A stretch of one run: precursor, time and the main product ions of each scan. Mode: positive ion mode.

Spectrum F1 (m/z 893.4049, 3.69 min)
strong (>30%): 331.2285
medium (5-30%): 349.2405 332.2223 313.2159 371.2219 350.2337 271.1951 271.1640 333.2298 331.1577 341.1405 726.7039 157.1022
weak (<5%): 219.1383

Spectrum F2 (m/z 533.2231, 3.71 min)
strong (>30%): 177.1262 141.0152 149.0934
medium (5-30%): 145.0497 126.0256 135.0796 150.0974 159.0285 178.1357 142.0199 197.1187 148.0002 127.0331 95.0120

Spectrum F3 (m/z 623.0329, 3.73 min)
strong (>30%): 623.0308 540.0052 477.9901 558.0154
medium (5-30%): 393.9702 475.9935 455.9895 415.9773 331.9537 413.9766 541.0098 351.9600 289.9427 478.9901

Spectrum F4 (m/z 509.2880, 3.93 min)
strong (>30%): 209.1335 384.2747 126.0220
medium (5-30%): 333.2179 241.1312 509.2888 227.1402 476.2434 259.1837 351.2312 385.2775 315.2060 177.1666 144.1069

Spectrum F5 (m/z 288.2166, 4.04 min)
strong (>30%): 156.0220 181.0179 259.0619 224.0972
medium (5-30%): 144.1005 158.0097 183.0155 214.0420 184.0182 195.0895 209.0797 225.0986 261.0607 223.0840

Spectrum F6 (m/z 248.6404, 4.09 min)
strong (>30%): 123.0247
medium (5-30%): 124.0283 126.0202 232.0884 206.0993 151.0492 228.1066 178.0823 214.0958 157.1010 229.1201 162.0823 198.0603 213.0950

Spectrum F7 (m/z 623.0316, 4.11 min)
strong (>30%): 540.0062 623.0316 477.9895 558.0164
medium (5-30%): 475.9959 393.9714 455.9868 415.9733 413.9750 541.0081 331.9540 351.9606 289.9424 457.9860

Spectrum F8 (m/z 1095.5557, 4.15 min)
strong (>30%): 462.2658 464.2789 480.2770 498.2857
medium (5-30%): 463.2714 500.2995 482.2903 465.2823 516.2970 481.2780 499.2934 1015.6031 337.2536 517.3063

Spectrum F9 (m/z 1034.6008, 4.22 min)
strong (>30%): 462.2661 480.2760 463.2689 498.2863
medium (5-30%): 481.2794 337.2508 516.2966 499.2899 464.2675 1031.5928
weak (<5%): 482.2784

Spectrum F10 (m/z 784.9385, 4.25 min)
strong (>30%): 538.2800 462.2668 480.2751
medium (5-30%): 539.2817 463.2681 520.2712 498.2859 337.2509 481.2771 540.2798 502.2580 499.2948 521.2777 516.2947

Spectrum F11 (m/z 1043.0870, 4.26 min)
strong (>30%): 538.2816 498.2869 462.2662 480.2775 516.2986 1031.5918 1032.5997 539.2814
medium (5-30%): 499.2921 463.2675 481.2804 1033.6021 517.2996 540.2817

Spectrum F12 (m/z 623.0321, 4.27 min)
strong (>30%): 540.0057 623.0320 477.9878 558.0173
medium (5-30%): 475.9925 393.9708 455.9869 415.9728 413.9738 541.0128 331.9518 351.9603 289.9432 457.9836

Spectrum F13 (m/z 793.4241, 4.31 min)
strong (>30%): 462.2666 538.2802 480.2694 539.2853
medium (5-30%): 463.2663 337.2510 498.2901 520.2632 560.2684 464.2701 499.2887 516.3072 554.2570 538.2090

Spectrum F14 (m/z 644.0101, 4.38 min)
strong (>30%): 554.2473
medium (5-30%): 555.2477 526.2591 556.2610 527.2665 555.1334 644.0020 572.2903 166.0947 518.2546 572.2175 642.1744 546.2236 554.1280

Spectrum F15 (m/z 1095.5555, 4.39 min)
strong (>30%): 462.2666 480.2794 464.2813 560.2687 463.2669
medium (5-30%): 482.2931 498.2784 500.2959 481.2816 516.2857 499.2917 465.2887 561.2643 538.2783

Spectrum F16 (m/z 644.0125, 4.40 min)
strong (>30%): 554.2476
medium (5-30%): 526.2615 555.2371 572.2615 556.2582 255.1121 462.2700 527.2653 353.2434 644.0168 555.1683 544.2596 572.1957 556.2149

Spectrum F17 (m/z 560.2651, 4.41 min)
strong (>30%): 560.2623
medium (5-30%): 558.2331 337.2533
weak (<5%): 464.2925 275.2012 148.0082 126.0221 557.2596 463.2454 554.2255 506.2397 159.1261 282.2244 524.2321

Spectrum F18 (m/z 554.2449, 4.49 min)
strong (>30%): 184.0724 554.2470
medium (5-30%): 104.1058 185.0782 148.0035
weak (<5%): 536.2273 125.0001

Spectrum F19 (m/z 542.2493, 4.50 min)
strong (>30%): 542.2527
medium (5-30%): 148.0005
weak (<5%): 488.2376 540.2406 149.9965 484.2024 506.2371 536.2047 524.2474 147.1091 485.2337 414.2734 413.2623 109.0816

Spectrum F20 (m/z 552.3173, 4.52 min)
strong (>30%): 184.0721
medium (5-30%): 148.0043 498.2648 104.1074 516.2706 534.2767 185.0779 125.0008
weak (<5%): 536.2214 197.0781 147.1190

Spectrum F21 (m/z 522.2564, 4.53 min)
strong (>30%): 345.2138 148.0047 285.1938
medium (5-30%): 346.2249 502.2565 282.1832 284.1978 184.0752 158.0565 327.2070 201.0706 486.2695 310.1736 149.9952

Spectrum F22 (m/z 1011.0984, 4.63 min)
strong (>30%): 522.2849 500.3019 464.2823 482.2932
medium (5-30%): 523.2889 465.2853 501.3046 999.6060 483.2962 524.2892 1000.6036 502.3056 466.2792 504.2699

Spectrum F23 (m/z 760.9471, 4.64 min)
strong (>30%): 464.2805 522.2846 523.2891 465.2863
medium (5-30%): 504.2737 482.2904 500.3030 397.2685 486.2654 466.2824 524.2876 505.2776 339.2676 483.2941

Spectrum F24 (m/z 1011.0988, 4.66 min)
strong (>30%): 522.2845 500.3033 464.2818 482.2915 523.2888
medium (5-30%): 465.2851 501.3071 999.6039 483.2975 466.2827 1000.6111 524.2879 502.3049 504.2751

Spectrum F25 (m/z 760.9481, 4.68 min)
strong (>30%): 464.2805 522.2847
medium (5-30%): 465.2856 523.2878 504.2728 482.2898 500.3055 486.2647 397.2704 466.2843 505.2776 524.2844 483.2987 339.2641

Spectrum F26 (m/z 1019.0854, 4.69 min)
strong (>30%): 522.2845 464.2807 500.3034
medium (5-30%): 482.2924 523.2893 501.3059 465.2840 504.2762 999.6040 483.3006 544.2681
weak (<5%): 502.3007 524.2922

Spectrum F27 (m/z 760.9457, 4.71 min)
strong (>30%): 464.2809 522.2850
medium (5-30%): 465.2860 504.2725 523.2875 482.2890 500.3034 524.2833 486.2613 466.2829 397.2675 505.2762
weak (<5%): 339.2678 501.3038

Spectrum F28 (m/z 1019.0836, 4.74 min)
strong (>30%): 522.2854 464.2821 500.3045
medium (5-30%): 523.2875 482.2913 501.3063 465.2844 504.2768 483.2952 999.6062 524.2896
weak (<5%): 1000.6160

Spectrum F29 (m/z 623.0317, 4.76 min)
strong (>30%): 540.0063 623.0318 477.9877 558.0161
medium (5-30%): 455.9884 393.9700 475.9945 415.9721 413.9784 541.0098 331.9522 351.9616 289.9436 457.9806

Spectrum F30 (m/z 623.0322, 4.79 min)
strong (>30%): 540.0057 623.0322 558.0163 477.9912
medium (5-30%): 393.9710 475.9946 455.9855 415.9722 413.9762 541.0096 331.9530 351.9589 289.9421 457.9840

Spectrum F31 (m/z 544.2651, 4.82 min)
strong (>30%): 544.2654
weak (<5%): 526.2447 339.2649 541.2561 542.2303 525.3318 242.0126 524.2527 542.2745 337.2383 539.2480 538.2278 540.2684 184.0695

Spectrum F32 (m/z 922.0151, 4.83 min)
strong (>30%): 922.0072
medium (5-30%): 544.2602 464.2787 522.2853 789.9959 166.0852 301.1424 550.2426 183.1248 185.0797 168.1038 556.1779 919.2821 261.1808

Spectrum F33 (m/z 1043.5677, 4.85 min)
strong (>30%): 544.2692
medium (5-30%): 545.2737 522.2834 523.2884 464.2769 546.2777 522.2418 1043.5609 504.2787 486.2668 504.2482
weak (<5%): 538.2679 524.2769 505.2468

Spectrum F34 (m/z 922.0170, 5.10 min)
strong (>30%): 922.0129
medium (5-30%): 280.2666 544.2609 472.3063 560.2703 697.0721 419.3121 201.0673 291.9398 433.3211 746.1354 545.1617 699.2985 545.2469

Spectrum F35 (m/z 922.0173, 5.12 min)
strong (>30%): 922.0218
medium (5-30%): 472.2894 471.3068 397.2697 280.2646 636.1970 184.0728 475.1450 471.2606 473.3028 640.2551 233.0719 545.2899
weak (<5%): 419.2349

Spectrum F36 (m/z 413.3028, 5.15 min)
strong (>30%): 159.1174 413.2987 253.1989 107.0871 213.1621 163.1459 367.2638 147.1109 395.2901 108.0897 241.1922 227.1840 143.0828 185.1435

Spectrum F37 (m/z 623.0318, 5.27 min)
strong (>30%): 540.0063 623.0319 477.9893 558.0147
medium (5-30%): 393.9744 475.9881 455.9884 413.9777 331.9537 415.9716 541.0135 351.9632 289.9413 457.9866

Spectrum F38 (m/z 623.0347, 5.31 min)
strong (>30%): 540.0057 623.0303 477.9879
medium (5-30%): 558.0166 455.9907 475.9949 393.9704 413.9780 541.0132 415.9754 331.9507 457.9848 289.9396 351.9653

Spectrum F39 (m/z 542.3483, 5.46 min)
strong (>30%): 184.0738
medium (5-30%): 201.1658 146.9822 215.1791 506.3198 335.2597 161.1329 381.3217
weak (<5%): 507.3385 460.3341 184.0316 149.1339 243.2156 482.2342

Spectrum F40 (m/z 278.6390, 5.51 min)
strong (>30%): 184.0737 216.9779
medium (5-30%): 228.9795 190.9618 149.0167 240.0932 181.0313 131.0030 258.0413 185.0763 198.9648 233.1335 104.1057 98.9840

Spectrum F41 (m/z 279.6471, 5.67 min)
strong (>30%): 184.0728 240.0998
medium (5-30%): 216.9762 181.0260 125.0028 228.9801 182.0378 104.1038 149.0149 185.0779 95.0888 104.0830 112.9906 167.0216

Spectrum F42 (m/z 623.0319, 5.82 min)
strong (>30%): 540.0076 623.0298 477.9901
medium (5-30%): 558.0200 475.9930 393.9689 455.9839 415.9740 413.9781 541.0067 331.9509 351.9557 395.9654 184.0730

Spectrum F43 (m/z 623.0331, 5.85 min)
strong (>30%): 540.0073 623.0325 477.9933 558.0126
medium (5-30%): 393.9745 475.9916 455.9872 413.9763 541.0077 415.9750 331.9514 351.9564 289.9373 184.0741

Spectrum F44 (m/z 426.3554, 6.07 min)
strong (>30%): 426.3562 184.0718
medium (5-30%): 144.1025 367.2838 177.1640 283.1821 311.2158 107.0752 185.0746 135.1223 244.0165 153.1250 256.1688 189.1691

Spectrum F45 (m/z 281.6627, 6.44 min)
strong (>30%): 184.0738
medium (5-30%): 216.9794 149.0202 228.9820 104.1053 125.0002 246.9867 131.0036 148.9921 190.9618 172.9471 167.0196 185.0746 186.0797

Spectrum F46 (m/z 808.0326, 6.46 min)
strong (>30%): 184.0732 546.3510
medium (5-30%): 487.2750 104.1066 547.3552 488.2775
weak (<5%): 185.0771 146.9802

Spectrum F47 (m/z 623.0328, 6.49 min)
strong (>30%): 540.0013 623.0275 558.0143 184.0731 477.9839 393.9734
medium (5-30%): 475.9878 455.9868 415.9728 413.9710 541.0045 351.9628 331.9436 353.9554

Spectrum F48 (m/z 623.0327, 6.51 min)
strong (>30%): 540.0035 623.0334 477.9890 558.0154 184.0733
medium (5-30%): 475.9942 455.9849 393.9638 415.9694 541.0067 413.9792 351.9598 331.9540 457.9832

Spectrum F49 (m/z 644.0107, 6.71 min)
strong (>30%): 469.3643 470.3651
medium (5-30%): 199.0220 184.0762 461.3181 470.3260 585.3150 469.2444 465.2407 468.3715
weak (<5%): 627.3979 439.3234 146.9812

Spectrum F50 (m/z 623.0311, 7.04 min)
strong (>30%): 540.0085 623.0297 477.9884
medium (5-30%): 558.0179 475.9894 393.9692 331.9508 455.9852 413.9750 541.0001 351.9544 415.9729 457.9827 184.0711

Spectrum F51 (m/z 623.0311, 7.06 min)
strong (>30%): 623.0302 540.0074 477.9859 558.0132 393.9704
medium (5-30%): 475.9912 415.9768 413.9812 455.9863 184.0748 351.9644 331.9505 541.0115 457.9814

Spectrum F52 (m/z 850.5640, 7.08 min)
strong (>30%): 184.0730
medium (5-30%): 146.9815 185.0755 782.5784 782.5213 724.5009 599.4969
weak (<5%): 723.5068 671.4793

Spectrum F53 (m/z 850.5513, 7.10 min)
strong (>30%): 184.0720
medium (5-30%): 146.9824 782.5742 185.0780 671.4842 783.5688 723.4997 599.4913
weak (<5%): 782.5168 577.5276 724.4797

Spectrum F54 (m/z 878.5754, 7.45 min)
strong (>30%): 184.0726
medium (5-30%): 808.5821 146.9829 810.5618 810.6058 695.4851 819.5074 809.5909 185.0721 751.5160 627.5425 626.5259 749.5105 819.4720

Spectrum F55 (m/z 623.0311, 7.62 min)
strong (>30%): 540.0053 623.0328 477.9900 558.0151
medium (5-30%): 393.9620 455.9840 475.9991 331.9543 413.9745 415.9750 289.9411 541.0070 457.9823 351.9544

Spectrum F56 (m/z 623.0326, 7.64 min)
strong (>30%): 540.0070 623.0297 477.9890 475.9938
medium (5-30%): 558.0239 393.9695 455.9822 331.9548 413.9883 415.9690 184.0710 541.0220 395.9715 413.9597

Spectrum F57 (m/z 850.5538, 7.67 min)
strong (>30%): 184.0726
medium (5-30%): 782.5744 146.9813 782.5288 723.4993 783.5688 185.0748 577.5200 599.5039

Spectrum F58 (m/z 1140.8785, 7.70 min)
strong (>30%): 782.5673 783.5690
medium (5-30%): 808.5755 723.4883 146.9815 599.4990 184.0726 784.5714 810.6039 723.4354 577.5110 724.4831 600.4723 725.5079

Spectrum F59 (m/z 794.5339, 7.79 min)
strong (>30%): 184.0729
medium (5-30%): 146.9809 611.4675 185.0775 735.4517 612.4770

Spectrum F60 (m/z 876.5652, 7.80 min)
strong (>30%): 184.0722 146.9832
medium (5-30%): 808.5791 625.5145 749.5212 810.5895 809.5819 627.5348 626.5019 749.4675 750.5078 811.5933 603.5410 185.0754

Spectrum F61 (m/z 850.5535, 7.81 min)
strong (>30%): 184.0721
medium (5-30%): 146.9819 782.5714 723.4997 783.5757 599.4949 724.4997 185.0759 600.5043 577.5198
weak (<5%): 578.5199

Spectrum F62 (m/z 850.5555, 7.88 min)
strong (>30%): 184.0713 146.9806 782.5662
medium (5-30%): 783.5688 723.4871 599.4956 600.4959 724.4987 577.5206 164.9877 784.5728
weak (<5%): 578.5261 147.9881 184.0252

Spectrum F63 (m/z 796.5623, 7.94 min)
strong (>30%): 184.0733
medium (5-30%): 146.9814 782.5662 796.5552 185.0741 749.5109
weak (<5%): 783.5732

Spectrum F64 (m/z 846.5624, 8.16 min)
strong (>30%): 184.0732
medium (5-30%): 146.9815 663.4979 661.4796 787.4911 782.5649 846.5703 664.5014 749.5159 785.4723 599.5066 808.5919 663.4205 809.5878

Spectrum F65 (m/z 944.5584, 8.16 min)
strong (>30%): 808.5789 146.9828 809.5851 749.4954
medium (5-30%): 625.5179 810.5911 184.0727 603.5435 750.5192 808.4968 625.4753 626.5239 627.5187 810.5203

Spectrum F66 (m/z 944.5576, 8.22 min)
strong (>30%): 808.5828 809.5805 146.9814 625.5095 749.5126 184.0726
medium (5-30%): 750.5032 810.6058 626.5148 811.5940 625.3979 749.4233 603.5297 336.9362

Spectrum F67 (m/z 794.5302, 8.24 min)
strong (>30%): 184.0717
medium (5-30%): 735.4565 794.5303 611.4632 736.4551 780.5483 146.9809 185.0752 782.5609 737.4674 749.5081 786.5955

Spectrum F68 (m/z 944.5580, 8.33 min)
strong (>30%): 808.5853 146.9821 809.5862 749.5159 625.5167
medium (5-30%): 750.5107 810.5853 811.6032 184.0707 626.4869 626.5320 603.5180 751.5173 749.4497

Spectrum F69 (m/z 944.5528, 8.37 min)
strong (>30%): 808.5866 749.5173 146.9822 809.5793
medium (5-30%): 810.5986 625.5227 750.5106 603.5273 811.6006 184.0721 626.5275 626.4940 751.5208 605.5535

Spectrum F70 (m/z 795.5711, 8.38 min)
strong (>30%): 184.0728
medium (5-30%): 146.9807 782.5633 786.5918 749.5112 185.0746 735.4529 783.5709 787.6139 780.5499
weak (<5%): 736.4701

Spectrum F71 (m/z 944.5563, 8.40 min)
strong (>30%): 808.5795 146.9820 809.5840 625.5143 749.5078 810.5949
medium (5-30%): 626.5237 184.0705 750.5012 751.5181 603.5500 627.5380 808.4741 627.4913

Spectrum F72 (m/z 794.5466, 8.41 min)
strong (>30%): 184.0726
medium (5-30%): 146.9807 185.0762 782.5609 625.5193 749.5029 735.4573 786.5897
weak (<5%): 723.4845 611.4669 783.5810

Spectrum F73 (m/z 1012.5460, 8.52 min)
strong (>30%): 808.5747 809.5815 810.5753 146.9805
medium (5-30%): 749.5136 625.5074 811.6063 808.4413 603.5222 184.0752 626.5219 809.4739 750.4916 627.5178

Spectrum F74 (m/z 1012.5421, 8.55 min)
strong (>30%): 808.5809 809.5847 810.5859
medium (5-30%): 749.5177 626.5156 625.5065 750.5215 811.5995 146.9851 184.0752 876.5595 603.5408 750.4673 808.4340

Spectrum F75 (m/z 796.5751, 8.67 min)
strong (>30%): 184.0732
medium (5-30%): 146.9822 782.5694 786.6014 749.5071 625.5073 737.4702
weak (<5%): 787.6061 613.5070 185.0782

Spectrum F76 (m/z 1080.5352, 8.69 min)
strong (>30%): 808.5800 809.5893 810.5866
medium (5-30%): 749.5114 146.9835 750.5253 625.5081 876.5709 782.5360 626.5146 808.4432 808.3824 811.5850 877.5610

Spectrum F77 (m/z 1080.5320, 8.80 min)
strong (>30%): 808.5808 809.5953 810.5937
medium (5-30%): 146.9826 749.5175 809.5236 749.4700 625.5203 811.6098 782.5648 750.4974 184.0701 783.5638 627.5353

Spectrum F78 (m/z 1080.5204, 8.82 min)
strong (>30%): 808.5853 810.5974 809.5840
medium (5-30%): 146.9825 749.4887 810.5106 625.5182 811.6082 750.5182 184.0701 809.4572 627.5118 824.5586 226.9495

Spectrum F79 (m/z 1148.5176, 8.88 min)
strong (>30%): 808.5889 809.5818
medium (5-30%): 810.5929 749.5317 184.0730 146.9799 876.5550 878.6107 750.5071 749.4744 782.5709 809.4479 811.5436 944.5507

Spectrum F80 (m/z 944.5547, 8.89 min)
strong (>30%): 808.5794 146.9817 809.5776 749.4985 625.5156 810.5948
medium (5-30%): 750.5138 626.5233 627.5318 751.5042 184.0749 336.9202 603.5501 808.4453

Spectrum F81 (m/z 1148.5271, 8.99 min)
strong (>30%): 808.5878 809.5932 810.5897
medium (5-30%): 877.5849 146.9771 811.5772 184.0716 625.5233 749.4923 876.5629 608.8890 725.5563 226.9457 750.4916

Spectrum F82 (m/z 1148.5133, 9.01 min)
strong (>30%): 808.5809 810.5964 809.5833
medium (5-30%): 811.6073 749.5081 184.0707 782.5784 876.5660 808.4603 232.8931 625.5275 750.5290 226.9494 783.5872

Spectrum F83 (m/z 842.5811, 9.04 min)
strong (>30%): 184.0716
medium (5-30%): 146.9818 200.9526 226.9538 336.9293 808.5779 625.5291 362.9322 693.4197
weak (<5%): 809.5964 657.4742 185.0769

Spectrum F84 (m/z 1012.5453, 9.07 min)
strong (>30%): 808.5796 809.5729
medium (5-30%): 810.5759 146.9798 749.5084 625.5178 811.5977 751.5158 626.5143 876.5887 750.5176 336.9269 404.9176 877.6006

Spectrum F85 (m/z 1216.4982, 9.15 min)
strong (>30%): 808.5776 809.5920 810.5915
medium (5-30%): 184.0753 749.5154 810.5328 876.5777 226.9517 848.5724 811.6010 808.4680 146.9830 751.5103 625.5085

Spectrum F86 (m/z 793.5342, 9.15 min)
strong (>30%): 184.0721
medium (5-30%): 146.9835 185.0756 226.9500 186.0783
weak (<5%): 666.4783 625.4844 667.5109

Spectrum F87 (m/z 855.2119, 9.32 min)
strong (>30%): 855.2079
medium (5-30%): 226.9521 146.9825 184.0701 352.8956 216.9188 310.9241 174.9576 200.9445 299.0689 378.8950 669.4876 380.9530 158.9678

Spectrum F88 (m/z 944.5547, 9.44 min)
strong (>30%): 808.5846 146.9836 809.5830 749.5045 226.9494 625.5156 810.5901 750.5109
medium (5-30%): 626.5224 200.9476 216.9259 751.5254 603.5351 270.9706

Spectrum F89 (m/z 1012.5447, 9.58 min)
strong (>30%): 808.5854 809.5903
medium (5-30%): 226.9485 810.6044 200.9533 146.9811 749.5025 750.5258 625.5092 751.5208 226.9247 270.9842 811.6060 336.9380

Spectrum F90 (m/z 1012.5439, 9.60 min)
strong (>30%): 808.5849 809.5861 226.9503 810.6085
medium (5-30%): 808.4935 336.9338 749.4984 146.9819 751.5269 625.5213 750.5043 270.9837 605.5353 362.9050

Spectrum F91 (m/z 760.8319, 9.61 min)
strong (>30%): 184.0724
medium (5-30%): 226.9529 216.9208 352.9020 185.0799 218.9114 158.9628

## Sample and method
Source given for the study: animalia
Mass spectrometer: maXis
Preparation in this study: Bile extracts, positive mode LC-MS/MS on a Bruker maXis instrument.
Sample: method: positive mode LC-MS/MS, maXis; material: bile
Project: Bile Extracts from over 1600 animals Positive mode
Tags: Bile Acids, Animals, Bile Salts
